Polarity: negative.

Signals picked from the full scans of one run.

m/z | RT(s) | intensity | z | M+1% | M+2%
245.893 | 19 | 2.0e0 | - | - | -
183.013 | 20 | 1.6e1 | - | - | -
116.926 | 20 | 1.6e1 | - | - | -
218.867 | 20 | 1.1e1 | - | - | -
128.922 | 21 | 4.1e0 | - | - | -
162.890 | 21 | 6.1e0 | - | - | -
100.955 | 22 | 3.0e0 | - | - | -
118.991 | 23 | 8.9e0 | - | - | -
164.895 | 23 | 8.1e0 | - | - | -
469.768 | 23 | 6.1e0 | - | - | -
104.929 | 23 | 3.0e0 | - | - | -
307.878 | 23 | 3.5e0 | - | - | -
136.863 | 23 | 2.0e0 | - | - | -
190.930 | 24 | 2.1e1 | - | - | -
134.986 | 24 | 9.5e0 | - | - | -
136.907 | 24 | 5.1e0 | - | - | -
118.943 | 24 | 4.7e0 | - | - | -
144.904 | 24 | 4.1e0 | - | - | -
219.833 | 25 | 2.0e0 | - | - | -
100.924 | 26 | 4.1e0 | - | - | -
206.980 | 26 | 2.1e1 | - | - | -
103.921 | 26 | 1.4e1 | - | - | -
147.889 | 26 | 5.1e0 | - | - | -
190.923 | 28 | 2.1e1 | - | - | -
145.938 | 28 | 5.5e0 | - | - | -
116.929 | 28 | 1.7e1 | - | - | -
146.936 | 29 | 1.9e1 | - | - | -
206.971 | 30 | 1.6e1 | - | - | -
180.971 | 31 | 4.1e0 | - | - | -
176.859 | 31 | 3.0e0 | - | - | -
352.853 | 32 | 9.1e0 | - | - | -
180.899 | 34 | 9.7e0 | - | - | -
118.989 | 35 | 9.1e0 | - | - | -
134.864 | 35 | 5.8e0 | - | - | -
206.977 | 36 | 1.6e1 | - | - | -
316.863 | 36 | 3.0e0 | - | - | -
134.990 | 36 | 1.3e1 | - | - | -
112.990 | 36 | 3.0e0 | - | - | -
146.932 | 38 | 1.6e1 | - | - | -
116.926 | 39 | 1.7e1 | - | - | -
134.985 | 39 | 1.3e1 | - | - | -
173.872 | 39 | 1.2e1 | - | - | -
102.949 | 40 | 2.7e1 | - | - | -
118.993 | 40 | 1.9e1 | - | - | -
103.924 | 40 | 1.4e1 | - | - | -
145.929 | 42 | 1.4e1 | - | - | -
102.989 | 43 | 2.1e1 | - | - | -
770.811 | 43 | 1.5e1 | - | - | -
659.814 | 43 | 1.3e1 | - | - | -
662.816 | 43 | 4.1e1 | - | - | -
548.847 | 43 | 3.8e1 | - | - | -
990.778 | 43 | 3.7e1 | - | - | -
427.912 | 43 | 3.0e1 | - | - | -
891.789 | 43 | 2.5e1 | - | - | -
557.872 | 43 | 2.1e1 | - | - | -
132.978 | 43 | 1.2e1 | - | - | -
1004.767 | 44 | 2.4e1 | - | - | -
355.087 | 52 | 2.2e1 | - | - | -
102.055 | 52 | 3.0e1 | - | - | -
153.999 | 53 | 3.0e1 | - | - | -
124.982 | 53 | 2.8e1 | - | - | -
354.078 | 53 | 2.0e1 | - | - | -
738.926 | 54 | 4.0e1 | - | - | -
513.101 | 54 | 3.6e1 | - | - | -
362.716 | 54 | 3.0e1 | - | - | -
740.932 | 55 | 1.2e1 | - | - | -
149.915 | 55 | 1.2e1 | - | - | -
103.921 | 56 | 2.1e1 | - | - | -
589.960 | 57 | 3.8e1 | - | - | -
129.020 | 57 | 3.7e1 | - | - | -
338.071 | 57 | 3.6e1 | - | - | -
149.043 | 57 | 3.5e1 | - | - | -
471.127 | 57 | 2.1e1 | - | - | -
165.905 | 58 | 3.4e1 | - | - | -
360.716 | 59 | 4.1e1 | - | - | -
748.883 | 59 | 2.7e1 | - | - | -
703.955 | 59 | 2.0e1 | - | - | -
738.915 | 59 | 2.7e1 | - | - | -
700.963 | 60 | 3.8e1 | - | - | -
815.031 | 60 | 3.2e1 | - | - | -
597.963 | 60 | 1.4e1 | - | - | -
421.723 | 60 | 1.2e1 | - | - | -
247.846 | 61 | 3.9e1 | - | - | -
795.809 | 61 | 2.7e1 | - | - | -
627.913 | 61 | 1.7e1 | - | - | -
117.017 | 61 | 1.4e1 | - | - | -
482.764 | 61 | 9.1e0 | - | - | -
748.861 | 61 | 2.8e1 | - | - | -
567.054 | 61 | 2.6e1 | - | - | -
697.834 | 61 | 1.9e1 | - | - | -
950.964 | 61 | 1.4e1 | - | - | -
112.987 | 61 | 1.0e1 | - | - | -
525.953 | 62 | 3.9e1 | - | - | -
488.982 | 62 | 2.6e1 | - | - | -
542.687 | 62 | 1.4e1 | - | - | -
422.725 | 62 | 1.1e1 | - | - | -
725.859 | 62 | 7.4e0 | - | - | -
492.992 | 63 | 2.4e1 | - | - | -
134.012 | 63 | 1.2e1 | - | - | -
342.109 | 63 | 4.1e1 | 1 | 37 | -
